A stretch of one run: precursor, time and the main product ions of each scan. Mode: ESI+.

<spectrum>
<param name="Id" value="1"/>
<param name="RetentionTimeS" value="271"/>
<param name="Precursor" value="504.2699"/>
<masses>195.114 211.147 220.098 231.205 250.931 259.097 296.263 297.181 327.102 330.390 334.252 336.036 337.862 343.143 347.121 348.811 350.168 357.155 358.675 359.089 365.164 368.879 373.970 398.880 411.043 415.828 416.871 422.502 427.825 427.989 433.736 438.213 445.035 486.257 501.350 504.265</masses>
<heights>17 22 22 21 17 17 23 14 18 18 14 16 18 12 25 15 18 17 19 17 19 18 20 19 15 17 17 22 14 23 16 12 14 16 14 100</heights>
</spectrum>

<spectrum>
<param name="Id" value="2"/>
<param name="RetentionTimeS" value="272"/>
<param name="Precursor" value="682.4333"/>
<masses>165.057 171.077 197.133 216.059 257.240 307.135 312.055 342.296 350.175 351.076 365.157 388.858 399.118 407.149 409.150 436.720 437.193 437.281 437.368 438.197 439.188 452.755 452.932 527.847 529.827 542.751 550.755 566.809 588.212 594.084 606.217 610.224 624.213 628.210 648.947 679.434</masses>
<heights>36 56 35 41 26 38 42 31 37 30 30 52 29 30 37 37 100 22 32 29 41 47 36 26 38 34 30 37 35 34 28 34 37 36 46 27</heights>
</spectrum>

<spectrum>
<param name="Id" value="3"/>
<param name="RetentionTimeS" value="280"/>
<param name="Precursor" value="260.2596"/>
<masses>106.088 116.001 121.099 125.032 129.102 134.071 140.073 143.995 147.118 159.111 160.119 162.073 182.030 190.938 194.914 199.933 199.995 204.102 208.114 213.913 214.208 219.950 222.133 224.129 225.883 230.924 231.941 234.941 235.093 236.941 242.952 244.942 253.025 253.956 254.956 260.257</masses>
<heights>82 47 46 33 32 44 37 72 32 39 36 47 57 46 49 52 35 40 41 36 74 41 57 46 38 51 56 63 49 46 45 54 49 41 44 100</heights>
</spectrum>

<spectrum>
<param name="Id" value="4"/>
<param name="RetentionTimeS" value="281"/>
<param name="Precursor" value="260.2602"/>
<masses>81.990 95.046 111.076 113.988 115.050 116.067 117.066 118.086 124.968 128.062 140.882 145.017 147.031 148.962 154.079 154.183 162.925 177.982 181.990 182.936 184.067 187.045 198.927 201.034 201.054 207.913 211.147 215.113 216.929 216.938 220.068 234.942 236.942 252.949 254.955 256.953</masses>
<heights>42 43 35 51 49 100 58 43 53 46 70 39 62 42 58 53 51 61 48 53 47 45 54 50 57 42 46 42 35 46 50 93 77 49 36 37</heights>
</spectrum>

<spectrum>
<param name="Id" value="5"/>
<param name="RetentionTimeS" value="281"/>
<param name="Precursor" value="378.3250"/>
<masses>119.876 129.142 132.102 165.046 185.108 192.070 210.211 214.215 224.153 234.215 244.132 246.196 251.120 256.874 264.122 268.038 272.150 272.255 273.261 279.154 283.986 287.159 287.287 300.854 302.810 312.052 314.022 316.287 317.276 332.164 339.256 340.880 347.345 354.885 360.111 372.064</masses>
<heights>21 40 30 31 28 27 31 58 41 36 36 32 26 21 28 42 29 100 27 30 26 24 27 24 22 21 34 69 24 28 39 33 23 28 26 20</heights>
</spectrum>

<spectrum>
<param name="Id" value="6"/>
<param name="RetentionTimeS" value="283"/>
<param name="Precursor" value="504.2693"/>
<masses>93.884 136.072 148.017 166.057 184.073 208.261 218.928 251.083 306.048 309.142 319.378 324.280 334.852 339.131 343.132 346.167 352.856 379.847 397.118 397.154 397.955 410.838 411.782 425.290 429.151 445.181 458.128 459.190 460.294 471.149 476.934 478.008 488.154 502.103 502.317 504.263</masses>
<heights>13 12 14 9 12 12 10 10 10 10 10 12 10 14 10 10 10 14 11 11 14 11 17 12 13 10 12 10 11 13 10 10 10 10 18 100</heights>
</spectrum>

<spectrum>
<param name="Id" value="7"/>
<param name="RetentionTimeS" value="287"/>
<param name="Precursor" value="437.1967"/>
<masses>95.091 95.888 102.089 115.125 131.085 156.093 157.061 183.062 184.105 229.124 246.091 259.059 259.104 267.121 272.876 278.245 303.118 309.188 318.902 323.093 340.224 350.876 375.229 380.887 383.913 384.700 384.841 391.396 395.226 407.180 407.885 409.702 411.229 423.218 435.221 437.191</masses>
<heights>12 10 10 9 12 13 12 12 12 8 10 8 9 9 8 9 10 8 8 11 10 13 8 8 9 9 8 12 9 9 9 9 14 9 8 100</heights>
</spectrum>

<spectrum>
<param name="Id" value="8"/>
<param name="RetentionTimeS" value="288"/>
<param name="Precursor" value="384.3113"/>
<masses>109.025 130.075 151.040 193.061 215.099 231.926 239.059 241.068 252.902 254.870 255.878 264.902 274.116 280.122 282.895 288.861 289.116 290.886 303.046 303.154 308.077 309.069 314.026 328.928 331.221 332.216 339.066 340.283 343.250 343.324 352.229 355.016 364.887 365.165 374.940 384.308</masses>
<heights>17 13 15 14 16 15 18 13 16 19 22 20 19 16 15 13 13 14 15 18 14 19 14 17 20 19 20 13 18 17 15 13 19 17 20 100</heights>
</spectrum>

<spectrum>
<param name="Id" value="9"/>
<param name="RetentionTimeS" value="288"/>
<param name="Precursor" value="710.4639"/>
<masses>123.119 132.056 184.081 184.165 203.058 306.198 324.295 341.715 348.120 368.303 375.152 383.251 403.154 407.146 410.866 417.168 437.193 438.199 439.199 439.209 439.223 440.916 510.280 517.869 530.794 558.809 561.346 567.892 575.296 576.260 603.830 613.704 642.736 646.802 650.261 673.687</masses>
<heights>17 9 8 10 10 8 11 10 11 8 8 13 8 11 8 7 100 38 9 11 13 8 9 12 9 9 8 11 8 10 8 9 7 11 7 10</heights>
</spectrum>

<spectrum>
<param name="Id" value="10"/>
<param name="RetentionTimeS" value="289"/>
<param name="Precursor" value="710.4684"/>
<masses>100.049 234.886 261.736 296.250 306.156 317.128 378.178 381.178 433.215 437.192 437.243 437.889 438.130 438.194 439.203 442.178 468.777 476.908 476.956 490.781 494.197 497.861 506.942 516.403 519.210 523.797 531.931 539.735 555.447 557.502 563.681 564.815 592.312 602.345 628.754 701.763</masses>
<heights>9 11 8 11 9 6 6 9 8 100 10 7 7 36 15 6 9 8 9 10 9 10 8 10 7 11 9 7 9 6 12 8 10 11 6 9</heights>
</spectrum>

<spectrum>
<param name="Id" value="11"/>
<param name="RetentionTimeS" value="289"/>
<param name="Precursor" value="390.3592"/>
<masses>107.086 129.068 146.119 149.022 149.045 156.098 162.017 185.016 187.023 190.969 203.104 234.218 248.935 257.971 258.099 258.269 261.903 269.923 274.927 284.292 285.301 290.079 292.897 299.163 306.355 309.153 312.168 312.375 328.321 329.184 329.336 332.857 336.874 352.995 363.411 370.892</masses>
<heights>37 28 62 53 37 28 32 23 28 37 30 41 26 25 26 32 25 31 35 89 62 28 32 30 30 29 30 29 100 30 24 28 41 30 28 28</heights>
</spectrum>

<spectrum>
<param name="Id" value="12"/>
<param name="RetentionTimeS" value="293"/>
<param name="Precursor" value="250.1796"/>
<masses>82.985 96.995 97.071 105.067 107.090 117.012 136.993 143.081 147.036 154.996 162.007 165.921 167.056 168.050 170.963 173.044 175.067 178.920 179.138 180.905 185.013 185.048 185.091 194.908 198.926 199.947 200.941 202.936 216.942 216.949 217.937 230.936 232.987 234.949 235.950 237.113</masses>
<heights>17 29 27 41 41 45 36 35 40 37 28 41 29 32 32 14 33 33 29 28 16 28 20 38 61 38 27 31 39 36 47 79 23 100 22 24</heights>
</spectrum>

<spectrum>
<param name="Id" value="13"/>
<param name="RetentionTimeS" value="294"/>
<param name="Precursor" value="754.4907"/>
<masses>115.037 178.213 184.070 273.181 276.164 296.250 301.317 335.978 337.240 340.281 341.284 389.871 393.981 401.478 415.203 428.842 437.183 438.188 441.053 529.328 541.404 554.744 568.806 579.515 583.227 597.279 602.735 613.595 616.535 639.105 664.083 668.776 690.355 709.206 726.455 734.745</masses>
<heights>30 32 30 25 35 28 28 36 26 100 86 22 23 23 34 27 31 28 21 22 22 31 20 19 17 23 34 17 45 17 32 24 32 23 17 24</heights>
</spectrum>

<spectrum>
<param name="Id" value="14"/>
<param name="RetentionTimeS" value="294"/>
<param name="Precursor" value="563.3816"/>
<masses>104.106 124.997 135.003 145.115 184.073 196.132 332.262 338.198 340.281 346.652 346.993 357.854 361.154 367.288 388.172 389.843 390.888 407.053 409.142 428.850 432.772 438.850 442.847 446.853 459.227 474.426 481.532 494.776 495.732 496.583 497.310 504.276 505.062 519.263 536.850 563.376</masses>
<heights>16 13 14 21 32 12 18 14 15 18 14 17 14 17 18 16 19 13 13 17 13 13 13 14 15 13 13 15 15 22 14 12 15 14 14 100</heights>
</spectrum>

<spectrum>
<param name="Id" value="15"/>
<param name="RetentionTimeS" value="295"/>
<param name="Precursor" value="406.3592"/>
<masses>100.998 117.068 119.048 124.990 125.084 132.102 135.000 149.113 177.092 178.064 183.092 193.965 204.088 208.080 214.923 215.180 217.195 229.108 253.975 256.255 281.115 296.254 300.292 300.699 300.896 301.302 310.883 343.198 344.314 345.316 357.234 359.237 364.822 376.779 381.197 395.044</masses>
<heights>37 35 29 32 34 38 28 37 34 31 35 32 30 26 36 32 29 44 37 26 30 81 100 34 35 48 44 33 57 40 38 34 32 27 32 32</heights>
</spectrum>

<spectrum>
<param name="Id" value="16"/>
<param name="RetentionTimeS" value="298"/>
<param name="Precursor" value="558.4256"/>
<masses>117.090 130.043 175.125 180.991 184.070 187.031 209.094 210.125 213.085 218.158 236.889 242.196 248.941 249.126 250.176 251.098 263.118 286.957 303.188 313.272 325.284 343.040 352.886 377.266 379.149 395.479 415.876 438.342 449.363 465.175 482.847 493.835 501.341 510.292 524.211 555.241</masses>
<heights>79 84 53 93 86 71 60 72 66 93 52 60 55 60 50 78 91 64 79 57 69 83 100 71 57 98 66 84 50 64 67 55 55 52 90 55</heights>
</spectrum>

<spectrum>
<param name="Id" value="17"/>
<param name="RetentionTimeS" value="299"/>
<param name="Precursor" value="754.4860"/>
<masses>145.041 149.127 153.093 212.154 235.126 248.270 249.183 274.274 308.098 340.280 341.282 342.281 392.301 409.243 409.303 423.205 429.097 437.198 438.181 439.196 452.209 484.815 503.767 538.774 547.851 550.303 558.747 568.948 586.430 619.818 626.292 637.692 643.038 650.382 663.381 741.316</masses>
<heights>16 22 23 17 21 18 16 18 20 100 25 18 17 18 17 22 16 15 30 13 21 10 32 19 26 22 15 17 15 29 10 22 17 13 11 19</heights>
</spectrum>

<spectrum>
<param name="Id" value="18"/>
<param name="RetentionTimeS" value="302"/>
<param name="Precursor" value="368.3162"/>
<masses>105.066 127.094 131.050 142.077 157.066 161.102 166.160 181.114 184.070 186.059 187.105 189.053 218.222 222.904 225.053 234.901 235.145 253.110 259.084 260.890 261.063 272.078 272.111 287.045 291.897 299.204 306.316 307.951 334.313 336.890 341.098 342.863 352.317 353.324 359.240 368.315</masses>
<heights>72 40 37 29 37 38 38 42 34 41 37 33 45 32 49 40 54 56 36 46 33 42 50 28 37 40 41 50 37 37 34 56 70 36 32 100</heights>
</spectrum>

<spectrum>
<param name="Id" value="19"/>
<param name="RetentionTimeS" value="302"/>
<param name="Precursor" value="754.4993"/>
<masses>111.963 147.113 224.138 238.942 258.173 331.186 340.000 340.280 340.899 341.283 342.296 351.244 353.152 381.314 393.291 408.941 421.239 437.198 438.187 455.310 459.287 469.156 492.452 546.795 547.269 592.776 597.814 627.577 647.681 680.280 686.368 690.276 698.279 734.535 735.409 738.762</masses>
<heights>17 17 20 18 19 18 18 100 15 48 15 15 17 17 15 16 12 47 16 16 15 16 20 13 12 21 19 12 12 16 12 13 14 16 15 11</heights>
</spectrum>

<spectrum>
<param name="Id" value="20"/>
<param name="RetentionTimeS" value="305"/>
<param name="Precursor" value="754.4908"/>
<masses>125.097 129.864 162.017 168.883 190.082 258.278 272.189 274.103 274.263 274.276 274.282 290.096 296.246 331.918 340.284 341.286 368.316 373.236 410.302 427.319 437.177 437.203 437.265 457.405 462.271 478.321 479.191 480.014 561.157 561.430 562.755 592.839 639.769 647.317 662.771 676.415</masses>
<heights>20 16 13 13 19 21 13 13 17 14 25 23 15 14 100 70 14 15 16 13 23 30 15 19 16 20 13 14 16 14 18 17 21 22 17 18</heights>
</spectrum>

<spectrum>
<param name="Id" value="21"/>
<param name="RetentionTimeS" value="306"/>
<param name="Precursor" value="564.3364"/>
<masses>104.105 114.090 182.863 184.076 226.955 245.124 251.064 258.115 261.015 288.915 289.070 289.216 291.191 296.253 296.822 297.253 307.170 321.200 331.183 332.139 340.293 346.171 361.763 368.356 370.880 403.198 408.157 429.983 437.310 492.810 499.348 512.848 547.335 552.418 561.377 562.353</masses>
<heights>37 20 19 21 24 17 22 17 21 18 25 19 21 100 16 16 20 17 19 21 19 25 25 22 17 17 16 17 16 17 20 18 22 19 29 30</heights>
</spectrum>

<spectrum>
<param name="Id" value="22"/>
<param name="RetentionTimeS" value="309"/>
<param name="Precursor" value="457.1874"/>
<masses>100.075 109.094 115.090 144.090 151.040 161.122 177.052 205.047 222.002 230.121 244.185 254.244 254.876 260.961 263.092 273.961 278.092 280.205 284.892 286.065 286.880 299.972 316.909 343.832 356.351 379.160 381.183 396.897 401.176 409.163 418.200 425.155 426.164 441.191 448.828 457.182</masses>
<heights>31 25 27 30 30 35 27 31 27 28 24 22 28 24 27 28 22 34 31 33 24 28 24 23 27 36 26 25 26 25 26 96 27 25 33 100</heights>
</spectrum>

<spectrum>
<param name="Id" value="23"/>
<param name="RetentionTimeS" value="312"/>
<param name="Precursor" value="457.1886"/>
<masses>157.098 160.064 177.089 209.100 213.151 242.930 251.117 281.088 288.097 300.024 310.042 312.283 319.893 334.034 342.940 350.131 351.116 352.124 353.129 358.893 367.150 368.151 370.853 375.860 383.145 384.844 386.895 391.179 409.126 418.981 425.154 426.160 439.288 440.376 444.841 448.250</masses>
<heights>32 29 29 33 29 32 35 39 32 30 32 29 38 34 30 33 92 50 31 29 56 35 32 30 35 38 35 35 29 30 56 100 29 40 33 42</heights>
</spectrum>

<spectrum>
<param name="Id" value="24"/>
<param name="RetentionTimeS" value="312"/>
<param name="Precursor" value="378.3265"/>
<masses>100.080 118.085 132.104 146.116 147.077 148.099 155.115 167.079 186.105 206.142 210.223 214.061 214.917 227.251 229.033 229.235 237.159 255.091 258.080 268.162 286.271 287.119 287.277 288.279 289.175 290.259 295.056 299.338 300.917 301.345 330.298 347.167 355.844 357.185 360.306 361.318</masses>
<heights>11 31 37 14 12 11 11 11 15 11 11 10 12 11 11 16 11 14 14 12 100 12 27 10 15 12 15 10 17 13 29 10 11 11 11 10</heights>
</spectrum>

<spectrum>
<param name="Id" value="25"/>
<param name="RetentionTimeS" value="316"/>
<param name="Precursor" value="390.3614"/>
<masses>102.091 114.094 117.070 120.063 122.039 128.062 129.072 132.102 133.063 146.068 146.117 149.020 159.081 162.061 165.029 171.075 178.075 190.057 194.007 194.134 221.949 245.121 247.071 251.177 256.259 281.048 283.782 284.293 285.304 310.119 328.319 329.323 330.331 340.198 346.960 364.693</masses>
<heights>13 14 18 14 12 11 16 12 13 11 23 23 12 11 14 12 11 11 11 11 12 11 12 11 12 11 11 41 21 13 100 14 15 12 11 12</heights>
</spectrum>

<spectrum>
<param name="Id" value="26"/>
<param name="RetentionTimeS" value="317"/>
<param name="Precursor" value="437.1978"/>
<masses>100.075 109.027 116.008 145.022 168.011 169.046 205.016 229.144 233.014 236.920 238.106 240.269 249.076 253.034 279.862 285.067 303.122 304.124 307.083 308.943 311.128 312.836 324.282 326.393 328.316 329.321 332.875 342.848 348.892 354.162 372.337 373.366 376.849 418.403 435.378 437.193</masses>
<heights>3 5 3 3 4 4 3 4 4 4 4 4 3 3 4 4 14 5 4 4 4 4 5 4 7 4 4 5 4 4 6 4 4 4 3 100</heights>
</spectrum>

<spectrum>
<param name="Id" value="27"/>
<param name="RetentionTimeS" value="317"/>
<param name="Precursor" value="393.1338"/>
<masses>117.075 134.084 143.086 146.068 146.114 147.087 149.025 150.025 167.082 201.082 208.120 208.166 209.140 210.110 219.099 231.986 235.114 239.056 252.920 255.133 260.989 275.867 285.313 298.891 318.128 327.688 328.318 329.324 329.361 331.214 339.073 346.326 350.183 356.884 383.772 390.352</masses>
<heights>33 28 33 27 61 33 29 33 27 26 28 32 34 26 27 28 33 28 29 33 34 31 38 30 31 28 86 65 27 27 35 27 41 30 29 100</heights>
</spectrum>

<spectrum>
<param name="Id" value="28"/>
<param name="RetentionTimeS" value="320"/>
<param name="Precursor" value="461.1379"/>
<masses>105.072 119.085 127.062 134.101 180.101 184.067 193.052 210.147 237.168 247.065 251.903 258.902 262.090 270.015 278.075 280.255 285.238 286.877 293.886 309.087 327.044 327.926 331.183 343.228 352.127 362.161 380.856 383.192 388.851 408.350 409.320 413.265 421.248 429.104 443.122 458.185</masses>
<heights>59 53 34 46 41 32 36 32 41 32 48 36 33 36 50 61 35 32 44 32 32 49 32 44 34 36 33 34 44 49 41 41 34 46 46 100</heights>
</spectrum>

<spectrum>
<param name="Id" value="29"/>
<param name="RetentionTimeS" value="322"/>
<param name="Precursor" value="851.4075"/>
<masses>95.091 156.979 184.074 205.061 251.149 283.240 304.048 326.764 384.030 415.123 437.192 437.294 438.190 438.239 439.159 440.144 440.390 458.201 492.214 512.177 514.214 563.256 615.592 646.624 650.778 669.579 695.964 719.696 724.672 725.390 742.671 761.121 782.633 788.313 790.934 807.996</masses>
<heights>13 4 12 6 8 10 7 8 7 4 100 8 20 9 9 7 7 8 6 5 6 5 7 9 7 5 5 8 7 6 6 10 7 8 5 5</heights>
</spectrum>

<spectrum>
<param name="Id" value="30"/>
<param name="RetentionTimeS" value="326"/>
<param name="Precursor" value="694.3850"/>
<masses>221.058 232.071 251.062 254.000 257.224 286.102 288.920 300.127 308.946 321.182 337.111 341.149 389.996 407.142 412.868 423.298 437.146 437.194 441.290 453.161 454.178 455.153 525.279 542.366 558.089 560.163 561.329 577.330 578.333 588.744 603.771 608.761 610.726 637.411 640.457 652.250</masses>
<heights>32 32 51 38 38 33 38 49 37 50 35 38 52 73 33 37 33 100 69 77 43 54 36 34 38 38 42 48 33 34 39 33 35 38 40 37</heights>
</spectrum>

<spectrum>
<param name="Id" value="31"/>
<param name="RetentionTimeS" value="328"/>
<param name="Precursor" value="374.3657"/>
<masses>109.100 142.067 144.089 149.016 149.118 162.948 168.083 178.059 182.124 186.099 189.969 193.987 197.111 200.200 200.220 204.091 257.930 268.256 270.284 275.019 281.021 288.296 290.892 292.077 294.871 295.189 312.322 313.198 313.328 314.290 314.879 318.862 338.871 339.223 355.158 356.347</masses>
<heights>20 12 14 14 13 14 21 17 17 18 17 14 14 13 12 19 17 17 20 13 19 17 19 19 20 14 100 15 21 13 19 14 17 18 13 16</heights>
</spectrum>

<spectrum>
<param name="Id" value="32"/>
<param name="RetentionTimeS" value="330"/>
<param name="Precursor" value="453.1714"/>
<masses>104.105 118.095 132.006 137.128 160.061 160.079 191.079 210.217 220.151 224.928 266.945 269.221 272.065 282.868 285.978 287.257 287.918 292.908 316.802 317.195 320.926 323.196 332.857 341.219 344.164 346.856 347.323 349.878 358.336 395.843 405.169 414.850 415.815 434.897 439.655 451.397</masses>
<heights>64 74 71 65 54 64 61 68 54 60 72 64 57 100 67 62 62 53 57 57 58 72 71 83 61 62 71 69 72 76 60 60 67 54 81 56</heights>
</spectrum>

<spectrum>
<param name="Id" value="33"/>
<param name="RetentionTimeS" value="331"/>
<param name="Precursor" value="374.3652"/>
<masses>98.962 102.093 149.052 150.113 152.051 155.081 173.105 206.868 212.105 212.922 226.000 229.121 252.737 260.852 271.124 273.964 286.870 290.893 292.299 293.971 295.904 297.202 298.259 298.868 304.197 312.325 313.326 318.870 319.097 323.214 339.058 354.881 356.360 357.371 372.222 374.362</masses>
<heights>12 11 14 13 13 14 14 13 14 15 11 14 14 12 14 12 15 11 13 11 15 12 12 15 12 100 31 11 11 14 14 16 13 13 18 69</heights>
</spectrum>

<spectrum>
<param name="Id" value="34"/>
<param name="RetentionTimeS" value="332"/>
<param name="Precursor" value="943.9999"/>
<masses>324.288 352.842 377.131 387.197 405.201 410.697 438.209 469.294 499.175 531.289 532.349 558.813 578.400 599.439 607.183 693.211 726.627 742.107 766.194 784.019 786.064 787.654 804.743 813.161 837.030 843.683 874.627 928.574</masses>
<heights>53 49 69 76 65 100 84 86 82 59 86 51 67 61 53 76 20 61 18 35 78 29 80 22 20 61 35 41</heights>
</spectrum>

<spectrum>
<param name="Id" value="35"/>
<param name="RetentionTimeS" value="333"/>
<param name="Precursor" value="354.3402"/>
<masses>94.988 95.048 105.070 106.084 107.082 111.102 119.085 131.055 135.079 140.986 141.074 148.083 155.887 161.057 175.115 178.841 179.080 183.116 192.956 194.961 195.834 230.925 241.084 242.212 248.938 250.113 254.879 256.241 257.969 292.299 306.310 310.316 317.947 326.372 336.332 337.362</masses>
<heights>60 56 47 81 53 64 48 52 100 67 53 45 48 44 52 59 53 51 47 49 45 56 53 64 47 45 43 65 53 55 53 51 43 43 67 48</heights>
</spectrum>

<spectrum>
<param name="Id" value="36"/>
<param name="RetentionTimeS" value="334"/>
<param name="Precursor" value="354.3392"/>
<masses>45.962 70.886 75.079 92.072 97.066 97.967 105.072 115.054 120.092 131.087 134.936 135.040 138.019 148.046 155.086 165.024 169.062 169.117 171.086 174.040 177.092 197.936 204.092 217.953 222.902 244.972 248.940 250.929 262.935 269.921 297.371 335.312 336.331 337.329 338.149 354.336</masses>
<heights>25 27 24 20 22 17 21 25 26 20 18 26 20 20 16 22 33 23 20 25 29 18 19 16 16 17 22 17 25 19 21 22 16 18 25 100</heights>
</spectrum>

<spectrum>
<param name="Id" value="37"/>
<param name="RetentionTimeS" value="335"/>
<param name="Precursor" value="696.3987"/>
<masses>100.049 133.092 170.053 207.037 232.220 250.932 251.067 286.099 286.305 300.145 308.014 312.246 355.181 411.297 418.146 425.301 425.329 427.213 437.193 438.196 454.170 482.397 503.576 526.536 544.504 558.532 562.326 563.329 570.260 579.337 583.166 620.364 632.291 640.464 678.382 696.393</masses>
<heights>32 14 13 16 14 14 13 21 19 16 16 13 18 14 17 23 14 13 46 16 13 15 13 15 13 16 13 13 13 78 13 14 13 20 15 100</heights>
</spectrum>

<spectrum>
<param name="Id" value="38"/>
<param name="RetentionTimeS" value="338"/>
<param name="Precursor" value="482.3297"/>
<masses>104.104 127.009 127.074 129.009 139.012 140.151 155.079 157.011 171.010 180.143 184.072 185.076 186.076 195.117 238.011 243.238 244.064 248.135 252.036 258.109 279.121 281.205 293.095 294.251 298.253 303.119 304.797 314.887 319.080 328.146 345.173 352.349 376.420 387.154 387.894 400.328</masses>
<heights>11 13 11 14 11 11 15 11 12 10 100 24 21 11 15 12 11 11 12 11 12 14 10 11 10 12 11 13 12 15 12 13 15 13 11 11</heights>
</spectrum>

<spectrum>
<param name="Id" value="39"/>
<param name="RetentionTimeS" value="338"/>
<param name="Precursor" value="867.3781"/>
<masses>260.059 325.281 369.159 381.741 382.196 392.168 426.231 437.136 437.200 438.180 438.215 451.208 452.004 452.869 453.077 453.166 453.479 454.166 455.164 456.165 456.938 490.292 516.232 570.003 572.665 603.811 613.285 630.911 633.401 674.126 694.999 752.656 797.256 827.436 837.122 865.142</masses>
<heights>8 7 5 6 7 8 6 5 19 8 10 11 8 7 10 100 5 24 7 17 6 5 8 9 9 7 6 8 6 5 9 7 9 6 5 6</heights>
</spectrum>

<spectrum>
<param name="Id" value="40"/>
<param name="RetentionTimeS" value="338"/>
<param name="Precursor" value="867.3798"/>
<masses>349.287 356.332 390.881 430.330 437.191 438.192 450.329 451.207 452.469 453.168 454.171 455.170 456.181 515.694 729.821</masses>
<heights>4 4 3 3 6 4 4 3 4 100 29 16 5 5 4</heights>
</spectrum>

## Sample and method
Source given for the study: Bryozoan and Tunicates
Instrument: maXis
Study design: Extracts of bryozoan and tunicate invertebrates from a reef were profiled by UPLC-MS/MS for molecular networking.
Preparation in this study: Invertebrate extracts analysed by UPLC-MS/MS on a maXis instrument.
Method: UPLC-MS/MS, maXis
Material: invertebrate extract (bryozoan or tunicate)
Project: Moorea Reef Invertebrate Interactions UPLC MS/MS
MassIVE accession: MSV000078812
